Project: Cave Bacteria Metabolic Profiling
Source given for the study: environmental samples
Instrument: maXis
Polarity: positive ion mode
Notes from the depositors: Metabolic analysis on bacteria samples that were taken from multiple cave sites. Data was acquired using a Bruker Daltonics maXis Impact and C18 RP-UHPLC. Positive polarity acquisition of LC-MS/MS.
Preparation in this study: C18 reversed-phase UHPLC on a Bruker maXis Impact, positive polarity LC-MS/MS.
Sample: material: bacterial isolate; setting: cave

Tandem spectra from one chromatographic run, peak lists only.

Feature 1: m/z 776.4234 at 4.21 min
dominant [above 60% of base peak]: [245.1134]
major [25-60%]: [229.1521	473.2770	583.3229	230.1115]
minor [5-25%]: [725.4166	296.1954	246.1162	201.1238	331.1600]

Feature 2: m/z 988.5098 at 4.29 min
dominant [above 60% of base peak]: [988.5094]
minor [5-25%]: [986.5131	984.5096	229.1551	360.1922]
trace [below 5%]: [944.4579	244.1266	326.2025	985.5049	473.2785]

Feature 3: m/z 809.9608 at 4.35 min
dominant [above 60% of base peak]: [360.1898]
major [25-60%]: [263.1376]
minor [5-25%]: [361.1927	200.1388	264.1388	638.3482]
trace [below 5%]: [228.1319	308.1930	195.1108	362.1948]

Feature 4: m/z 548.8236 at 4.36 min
dominant [above 60% of base peak]: [197.1282	217.1339	169.1333	296.1961]
major [25-60%]: [473.2735	120.0799	230.1130	140.0696	202.1197	376.2204]

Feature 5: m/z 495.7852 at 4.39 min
dominant [above 60% of base peak]: [169.1328]
major [25-60%]: [197.1283	171.1127	199.1072	490.2946	120.0787	397.2427	382.1717	433.2409	296.1964]

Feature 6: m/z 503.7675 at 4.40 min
dominant [above 60% of base peak]: [351.6777	425.2115]
major [25-60%]: [425.7136	402.2087	352.1796	120.0801	481.7497]
minor [5-25%]: [482.2578	352.6861	129.0993]

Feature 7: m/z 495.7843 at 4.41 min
dominant [above 60% of base peak]: [169.1333]
major [25-60%]: [110.0709	490.2963	197.1293	120.0801	298.1761	171.1122	199.1085	382.1756	481.2461]

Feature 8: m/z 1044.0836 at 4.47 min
dominant [above 60% of base peak]: [245.1134]
major [25-60%]: [583.3224	827.4268]
minor [5-25%]: [246.1153	828.4311	455.2636	355.1602	584.3254	342.1805	829.4363]

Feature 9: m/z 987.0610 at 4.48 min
dominant [above 60% of base peak]: [245.1131]
major [25-60%]: [583.3232]
minor [5-25%]: [827.4284	355.1575	828.4275	342.1812	455.2645	584.3274	246.1164	751.4333]

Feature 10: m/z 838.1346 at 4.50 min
dominant [above 60% of base peak]: [245.1132]
major [25-60%]: [473.2754]
minor [5-25%]: [583.3224	340.1632	246.1156	455.2648	638.3545	342.1824	653.3608	453.2461]

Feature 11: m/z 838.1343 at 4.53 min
dominant [above 60% of base peak]: [245.1132	473.2738]
major [25-60%]: [583.3244]
minor [5-25%]: [342.1829	474.2801	326.2019	821.4172	120.0796	635.3620	455.2644]

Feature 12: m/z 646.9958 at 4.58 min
dominant [above 60% of base peak]: [428.2137]
major [25-60%]: [278.1482	315.1490	266.1271	395.2272	120.0794	429.2151	195.1131	331.1600	235.1225]

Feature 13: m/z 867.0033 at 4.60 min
dominant [above 60% of base peak]: [473.2747]
major [25-60%]: [474.2776]
minor [5-25%]: [376.2229	344.1813	342.1794	217.1321	638.3521	360.1909	126.0538	475.2774]

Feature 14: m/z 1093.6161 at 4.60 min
dominant [above 60% of base peak]: [344.1815]
major [25-60%]: [926.4950	583.3219]
minor [5-25%]: [345.1823	927.5048	227.1019	584.3234	455.2654	199.1059	1032.6058]

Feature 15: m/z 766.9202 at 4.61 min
dominant [above 60% of base peak]: [409.2073	508.2743	344.1786	169.1328]
major [25-60%]: [381.2108	227.1016	583.3229	455.2618	310.1403	584.3242]

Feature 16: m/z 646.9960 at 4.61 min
dominant [above 60% of base peak]: [428.2131	266.1215	120.0802	226.1178]
major [25-60%]: [110.0715	195.1128	558.2879	323.1684	235.1138	367.2288]

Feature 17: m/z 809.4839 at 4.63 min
dominant [above 60% of base peak]: [473.2752]
minor [5-25%]: [474.2777	376.2228	245.1287	751.4344	342.1810	120.0807	638.3515	360.1891	217.1337]

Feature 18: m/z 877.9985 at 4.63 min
dominant [above 60% of base peak]: [473.2744	763.9303	764.4342]
major [25-60%]: [200.1384	764.9351	474.2794]
minor [5-25%]: [228.1351	376.2236	495.2560	765.4335]

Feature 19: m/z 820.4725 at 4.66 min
dominant [above 60% of base peak]: [473.2753]
major [25-60%]: [763.9343	764.4301	183.1487	820.4753	764.9351	211.1439]
minor [5-25%]: [474.2771	495.2538	245.1302]

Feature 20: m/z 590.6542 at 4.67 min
dominant [above 60% of base peak]: [200.1389]
major [25-60%]: [141.1002	155.1165	183.1503	183.1127	352.1747]
minor [5-25%]: [211.1435	86.0954	473.2740	84.0787]

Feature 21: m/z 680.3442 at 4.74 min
dominant [above 60% of base peak]: [327.1440]
major [25-60%]: [355.1380	183.1492]
minor [5-25%]: [211.1436	120.0795	405.7129	527.2819	328.1460	266.1256	229.1547]

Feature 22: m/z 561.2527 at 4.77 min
dominant [above 60% of base peak]: [561.2520]
major [25-60%]: [441.2133	525.2590	229.1534	475.7252	525.7598	116.0682	129.1022	476.2240	441.7094]

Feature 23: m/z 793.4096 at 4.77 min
dominant [above 60% of base peak]: [793.4125]
minor [5-25%]: [120.0809	473.2745	791.3474	583.3243	392.1714	215.1424	426.1934	245.1299	244.1280]

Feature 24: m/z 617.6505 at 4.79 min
dominant [above 60% of base peak]: [540.0018	244.1271	341.1833]
major [25-60%]: [266.1254	475.9944	419.7249	558.0173	278.1487	245.1327	363.1806]

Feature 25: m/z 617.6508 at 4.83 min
dominant [above 60% of base peak]: [341.1801	244.1262	540.0052]
major [25-60%]: [477.9838	558.0154	120.0793	395.9722	266.1223	227.1004	147.0758]

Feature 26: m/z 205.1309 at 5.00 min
dominant [above 60% of base peak]: [105.0694]
major [25-60%]: [103.0533	118.0634]
minor [5-25%]: [95.0845	96.0840	86.0965	81.0703	79.0516	144.0845	83.0003]

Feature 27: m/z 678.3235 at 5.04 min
dominant [above 60% of base peak]: [325.1286	211.1447	183.1475]
major [25-60%]: [353.1227	258.0468]
minor [5-25%]: [184.1530	156.1176	226.1143	327.2103	201.1234]

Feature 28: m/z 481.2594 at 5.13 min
dominant [above 60% of base peak]: [481.2611]
minor [5-25%]: [254.0941	265.1753	351.2066	463.1006	136.9337	288.2098	154.1616	318.1691	195.0816]

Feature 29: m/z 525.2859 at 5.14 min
dominant [above 60% of base peak]: [525.2876]
minor [5-25%]: [123.1142	358.1674	229.1500	290.0936	136.0767	244.0190	110.0684	325.1350	466.2414]

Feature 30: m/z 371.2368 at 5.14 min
dominant [above 60% of base peak]: [371.2387]
minor [5-25%]: [273.1354	110.0713	329.1933	307.0599	165.0912	183.1240	206.0542	211.1423	127.0423]

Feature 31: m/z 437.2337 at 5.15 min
dominant [above 60% of base peak]: [437.2341]
major [25-60%]: [280.1433]
minor [5-25%]: [185.0717	167.0634	195.0556	213.0682	290.0261	86.1001	84.0467	130.0918]

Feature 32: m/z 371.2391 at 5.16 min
dominant [above 60% of base peak]: [371.2394]
minor [5-25%]: [329.1949	273.1335	274.1358	229.0661	178.0613	301.1297	97.9926	330.1870	91.0546]

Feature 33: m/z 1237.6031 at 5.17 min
dominant [above 60% of base peak]: [1237.5996]
major [25-60%]: [283.1411	175.1185	311.1368]
minor [5-25%]: [1032.4923	904.1601	892.4235	246.1530	310.9141	312.1323]

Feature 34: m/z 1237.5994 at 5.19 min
dominant [above 60% of base peak]: [1237.5984]
major [25-60%]: [311.1330	283.1371	129.1011]
minor [5-25%]: [1082.5695	975.9479	1082.5032	636.2662	154.1024	1163.7864]

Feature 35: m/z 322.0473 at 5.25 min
dominant [above 60% of base peak]: [308.0308	260.0117]
major [25-60%]: [278.0218	322.0475	290.0209	245.9928]
minor [5-25%]: [227.9847	186.0084	248.0116	201.0233]

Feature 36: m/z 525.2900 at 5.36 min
dominant [above 60% of base peak]: [525.2886]
minor [5-25%]: [172.0957	313.2037	266.1245	253.1110	435.8790	229.0078	323.1671	485.5765	320.1791]

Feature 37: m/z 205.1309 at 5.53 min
dominant [above 60% of base peak]: [105.0698]
major [25-60%]: [103.0529	146.0723]
minor [5-25%]: [161.0967	133.0643	132.0924	156.0430	145.0627	91.0542	134.0990]

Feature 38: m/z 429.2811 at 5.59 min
dominant [above 60% of base peak]: [429.2809]
minor [5-25%]: [133.0645	387.2353	315.1447	371.2019	150.9820]
trace [below 5%]: [380.2234	188.1467	172.0978	254.9223]

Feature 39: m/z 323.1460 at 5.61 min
dominant [above 60% of base peak]: [308.0336	323.1458	260.0108]
major [25-60%]: [278.0204	290.0219	245.9952]
minor [5-25%]: [301.1688	265.1455	167.0125	251.1244]

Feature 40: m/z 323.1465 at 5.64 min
dominant [above 60% of base peak]: [323.1437	308.0313]
major [25-60%]: [260.0128	290.0193	278.0215	245.9959]
minor [5-25%]: [186.0103	251.1237	248.0094	309.0325]

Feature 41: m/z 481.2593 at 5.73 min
dominant [above 60% of base peak]: [481.2603]
minor [5-25%]: [172.0946	442.2893	211.1471	309.0730	357.2312	318.0130	189.1690	310.2751	420.2148]

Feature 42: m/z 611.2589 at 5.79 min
dominant [above 60% of base peak]: [285.2407]
major [25-60%]: [155.0108	286.2435]
minor [5-25%]: [234.9736	247.0589	175.1195	421.9935	125.0539	550.7847	401.0758]

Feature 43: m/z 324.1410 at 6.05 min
dominant [above 60% of base peak]: [278.0190	260.0118	308.0308	290.0231]
major [25-60%]: [185.0705	230.0005	96.0892	292.9684	201.0160	127.0154]

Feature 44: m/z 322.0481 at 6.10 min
dominant [above 60% of base peak]: [290.0204	260.0122	278.0200	308.0322]
major [25-60%]: [322.0458	248.0102	245.9949	229.9993]
minor [5-25%]: [186.0086	201.0164]

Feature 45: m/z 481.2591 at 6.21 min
dominant [above 60% of base peak]: [481.2608]
minor [5-25%]: [172.0966	194.9996	184.0718	479.2390	173.1012	186.1130	158.0759	254.1036	409.4699]

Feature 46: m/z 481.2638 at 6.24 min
dominant [above 60% of base peak]: [481.2622]
minor [5-25%]: [172.0927	184.0735	254.0963	269.0098	209.0870	245.1120	200.0466	310.1224	311.0823]

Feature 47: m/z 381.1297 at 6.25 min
dominant [above 60% of base peak]: [381.1305]
minor [5-25%]: [110.9762	204.9742	339.2166	102.0780	315.6674	285.2022	271.0822	249.0911	196.8627]

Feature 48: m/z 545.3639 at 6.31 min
dominant [above 60% of base peak]: [545.3660]
minor [5-25%]: [335.1541	353.1624	301.1786]
trace [below 5%]: [317.1363	354.1647	265.1786	175.0957	172.0960	280.0891]

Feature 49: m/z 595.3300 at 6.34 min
dominant [above 60% of base peak]: [335.1519	353.1631]
major [25-60%]: [317.1415	595.3315]
minor [5-25%]: [336.1547	354.1664	323.1579	539.2670	318.1461	540.2669]

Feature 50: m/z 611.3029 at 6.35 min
dominant [above 60% of base peak]: [499.1770	443.1141]
major [25-60%]: [555.2397	387.0513	500.1823	444.1202]
minor [5-25%]: [611.2994	295.0640	353.1239	351.1251]

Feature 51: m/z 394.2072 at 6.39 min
dominant [above 60% of base peak]: [118.9611	335.1526	105.0022	317.1456	120.0119]
major [25-60%]: [136.9895	120.9600	379.3140	353.1619	394.2119]

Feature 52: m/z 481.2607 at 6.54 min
dominant [above 60% of base peak]: [481.2587]
minor [5-25%]: [172.0954	172.0318	240.0822	334.1649	144.0439	185.1336	92.8971	221.1057	125.1051]

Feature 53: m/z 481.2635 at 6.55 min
dominant [above 60% of base peak]: [481.2622]
minor [5-25%]: [311.2517	129.0713	357.2030	298.8670	127.0737	190.1269	221.0259	59.0388	83.0492]

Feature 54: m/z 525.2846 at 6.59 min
dominant [above 60% of base peak]: [525.2876]
minor [5-25%]: [211.0990	230.9340	244.9537	110.1401	426.9034	186.1491	245.0727	432.9662	281.9684]

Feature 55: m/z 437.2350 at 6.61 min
dominant [above 60% of base peak]: [437.2350]
minor [5-25%]: [322.3168	170.0456	184.0784	122.0621	142.0160	175.0142	265.2151	319.9017	234.1928]

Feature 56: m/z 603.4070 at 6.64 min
dominant [above 60% of base peak]: [603.4055]
minor [5-25%]: [561.3576]
trace [below 5%]: [117.0761	205.8858	142.0894	295.9703	575.0765	250.0519	187.0025	158.9668]

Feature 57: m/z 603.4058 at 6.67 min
dominant [above 60% of base peak]: [603.4072]
minor [5-25%]: [110.0699	347.1184	183.1535	53.9934	323.2309	561.3568	86.0964	278.1561	244.1295]

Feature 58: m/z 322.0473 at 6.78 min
dominant [above 60% of base peak]: [308.0315	290.0199	167.0848	260.0116	195.0798]
major [25-60%]: [278.0236	179.0833	223.0786	178.0784	229.9990]

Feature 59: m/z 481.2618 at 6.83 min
dominant [above 60% of base peak]: [481.2625]
minor [5-25%]: [172.0938	240.0821	254.0978	423.1823	108.0411	238.1119	293.2187	237.0579	207.1255]

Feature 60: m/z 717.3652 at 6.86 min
dominant [above 60% of base peak]: [717.3656	555.3145]
minor [5-25%]: [556.3185	361.0683	379.2800	91.0537	448.2758	183.0434	158.0859	481.8911]

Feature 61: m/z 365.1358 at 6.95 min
dominant [above 60% of base peak]: [365.1345]
minor [5-25%]: [325.1452	347.1891	325.2088	275.0818	249.0880	66.0314	237.1162	152.9301	149.0926]

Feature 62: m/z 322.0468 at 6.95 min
dominant [above 60% of base peak]: [308.0307	278.0219	260.0124]
major [25-60%]: [290.0237	246.0012	322.0478	248.0149]
minor [5-25%]: [201.0177	229.9985	280.0293]

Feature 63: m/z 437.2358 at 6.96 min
dominant [above 60% of base peak]: [437.2353]
minor [5-25%]: [137.0962	318.9604	93.0716	130.0851	201.9573	203.1399	177.0741	216.0715	141.0819]

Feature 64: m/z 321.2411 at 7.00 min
dominant [above 60% of base peak]: [308.0292	290.0203]
major [25-60%]: [260.0105	227.9853	215.0341	248.0107]
minor [5-25%]: [278.0218	153.9790	176.1177	221.9903]

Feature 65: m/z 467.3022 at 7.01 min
dominant [above 60% of base peak]: [467.3058]
minor [5-25%]: [172.0936	465.1917	389.2480	254.0946	202.0871	228.1362	359.8810	293.1046	186.9990]

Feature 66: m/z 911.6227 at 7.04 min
dominant [above 60% of base peak]: [911.6270]
trace [below 5%]: [581.7743	729.7787	546.0828	293.2102	468.8892	835.1832	396.9688	773.7294	579.1642]

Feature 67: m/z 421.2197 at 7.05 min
dominant [above 60% of base peak]: [421.2196]
minor [5-25%]: [362.2208	419.1706	267.1208	129.0713	153.0210	339.2310	340.2055	344.0883	357.1575]

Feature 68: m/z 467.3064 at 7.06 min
dominant [above 60% of base peak]: [467.3084]
minor [5-25%]: [270.0474	163.0732	173.0950	219.9691	145.0691	430.3067	460.1535	398.8045	214.2170]

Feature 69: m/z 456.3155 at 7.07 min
dominant [above 60% of base peak]: [205.0871	447.2852	331.2146	139.0820]
major [25-60%]: [389.2483	206.0874	429.2833	260.8147	205.1241	120.0195]

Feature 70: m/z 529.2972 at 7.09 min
dominant [above 60% of base peak]: [529.2966]
minor [5-25%]: [175.0378	527.2988	178.0010	319.1271	354.2634	234.0924	526.2930	141.0015	291.2269]

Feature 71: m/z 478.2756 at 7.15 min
dominant [above 60% of base peak]: [478.2772]
major [25-60%]: [422.2112]
minor [5-25%]: [419.2440	331.2137	275.1444	342.0893	186.1113	171.1329	222.0497	198.9724]

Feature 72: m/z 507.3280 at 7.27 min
dominant [above 60% of base peak]: [507.3276]
trace [below 5%]: [382.1936	249.1066	319.2265	216.2058	253.0722	266.7290	171.0669	244.0887	142.0633]

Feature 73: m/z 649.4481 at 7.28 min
dominant [above 60% of base peak]: [649.4491]
minor [5-25%]: [371.1643	95.0844	85.0666	371.2368	305.9532	481.2671	589.3582	172.0941	134.0760]

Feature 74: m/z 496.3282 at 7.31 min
dominant [above 60% of base peak]: [496.3277]
minor [5-25%]: [389.2523	95.0883	315.1907	111.1228	327.2905	332.2072	332.4120	357.1411	437.2424]

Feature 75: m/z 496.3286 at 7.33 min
dominant [above 60% of base peak]: [496.3293]
minor [5-25%]: [335.9004	239.1447	172.0959	329.2089	488.3929	159.1173	371.1623	205.0966	84.0449]

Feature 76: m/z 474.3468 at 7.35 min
dominant [above 60% of base peak]: [474.3476]
minor [5-25%]: [304.1577	416.2747	172.0944	221.1235	305.1542	79.0656	108.0866	251.1332	87.0193]

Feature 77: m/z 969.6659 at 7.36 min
dominant [above 60% of base peak]: [969.6680]
minor [5-25%]: [502.3197	545.8971	961.8713	542.2018	629.7894]
trace [below 5%]: [349.9204	345.2029	682.7744	131.0322]

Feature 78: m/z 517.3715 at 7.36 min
dominant [above 60% of base peak]: [517.3703]
minor [5-25%]: [172.0976	301.1434	240.0813	120.0827	266.1483	349.1860	449.2919	205.9543	272.7065]

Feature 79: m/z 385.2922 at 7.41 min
dominant [above 60% of base peak]: [385.2905]
minor [5-25%]: [167.1093	83.0926	86.0632	134.1519	301.0463	197.1221	67.9217	319.0455	136.0697]

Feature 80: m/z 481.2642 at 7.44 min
dominant [above 60% of base peak]: [481.2639]
minor [5-25%]: [172.0953	479.2484	209.1215	308.1164	222.1741	327.9442	213.0724	266.1776	260.1636]

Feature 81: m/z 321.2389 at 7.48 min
dominant [above 60% of base peak]: [308.0345	260.0101	278.0223]
major [25-60%]: [290.0226	248.0101	227.9822	215.0359	245.9936]
minor [5-25%]: [287.2365	201.1604]

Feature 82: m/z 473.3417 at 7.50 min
dominant [above 60% of base peak]: [473.3423]
minor [5-25%]: [225.0685	226.0697	344.2210	236.1711	201.0549]
trace [below 5%]: [282.9973	138.8312	190.1791	349.2661]

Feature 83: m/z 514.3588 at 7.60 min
dominant [above 60% of base peak]: [389.2502	505.3346]
major [25-60%]: [331.2101	447.2922	273.1685	313.2004	371.2364	172.1003	315.1913]
minor [5-25%]: [429.2840]

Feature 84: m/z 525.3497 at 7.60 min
dominant [above 60% of base peak]: [525.3501]
trace [below 5%]: [389.2541	505.3265	438.7100	254.0995	447.2856	297.2392	143.0174	172.0960	130.0443]

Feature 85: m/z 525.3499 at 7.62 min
dominant [above 60% of base peak]: [525.3492]
trace [below 5%]: [389.2473	505.3335	313.2031	325.3289	516.3252	289.1299	495.1021	191.2307	390.2545]

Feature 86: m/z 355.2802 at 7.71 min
dominant [above 60% of base peak]: [355.2811]
minor [5-25%]: [136.1105	134.0979	299.1283	80.9539	164.1055	310.7318	135.0930	148.9773	163.1570]

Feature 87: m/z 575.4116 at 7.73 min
dominant [above 60% of base peak]: [575.4119]
minor [5-25%]: [404.2012	116.0739]
trace [below 5%]: [84.0777	109.0747	172.0989	208.9865	159.0815	391.1448	429.6764]

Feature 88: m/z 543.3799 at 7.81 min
dominant [above 60% of base peak]: [389.2531	447.2928]
major [25-60%]: [313.1979	117.0905	448.2965	331.2083	505.3323	175.1328	176.1364	172.0950]

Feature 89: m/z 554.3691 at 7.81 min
dominant [above 60% of base peak]: [554.3708]
minor [5-25%]: [244.1302]
trace [below 5%]: [308.1503	389.2566	290.1399	505.3292	109.0996	313.2000	262.1481	552.3581]

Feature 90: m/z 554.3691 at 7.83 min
dominant [above 60% of base peak]: [554.3705]
trace [below 5%]: [262.1431	551.4982	552.5004	331.2082	216.1404	447.2934	308.1486	151.0407	185.8944]

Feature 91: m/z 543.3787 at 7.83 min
dominant [above 60% of base peak]: [389.2523	447.2928]
major [25-60%]: [505.3333	313.1987	117.0901	390.2542	331.2090	371.2400	506.3425	429.2796]

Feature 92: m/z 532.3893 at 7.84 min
dominant [above 60% of base peak]: [532.3846	87.0446	117.0912]
major [25-60%]: [108.0846	157.1215	99.0811	254.0938	172.0938	175.1341	79.0637]

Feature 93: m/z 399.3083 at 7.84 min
dominant [above 60% of base peak]: [399.3077]
minor [5-25%]: [397.2321	172.0936	331.2209	173.1364	103.0040	116.9722	103.0423	198.0694	117.0697]

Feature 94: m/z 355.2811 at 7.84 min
dominant [above 60% of base peak]: [355.2796]
minor [5-25%]: [99.0561	183.1041	137.0989	139.0985	134.1152	353.2825	121.0737	314.2175	196.1410]

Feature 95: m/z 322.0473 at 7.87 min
dominant [above 60% of base peak]: [308.0316	278.0217	260.0103]
major [25-60%]: [290.0223	322.0465	245.9955]
minor [5-25%]: [248.0121	230.0020	227.9854	215.0316]

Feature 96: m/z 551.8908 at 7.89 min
dominant [above 60% of base peak]: [389.2527	379.1865	217.1203	95.0859	447.2925	278.1342	184.8928	487.3256	83.0835	505.3309]

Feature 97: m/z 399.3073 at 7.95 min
dominant [above 60% of base peak]: [399.3081]
minor [5-25%]: [343.2223	247.9269	207.1542	174.9853	179.1326	305.2097	133.9709	189.2374	268.1042]

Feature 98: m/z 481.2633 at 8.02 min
dominant [above 60% of base peak]: [481.2611]
minor [5-25%]: [240.0884	186.1155	172.0958	399.0311	247.0841	318.8823	479.2398	173.0841	248.1289]

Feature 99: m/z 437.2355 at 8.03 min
dominant [above 60% of base peak]: [437.2346]
minor [5-25%]: [267.9545	228.1304	252.8700	307.1611	172.1179	184.8899	349.3741	217.1716	299.1215]

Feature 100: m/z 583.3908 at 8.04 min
dominant [above 60% of base peak]: [583.3923]
minor [5-25%]: [389.2546]
trace [below 5%]: [313.2016	515.3003	447.2851	175.1669	296.1757	125.9358	175.1306	366.0999]
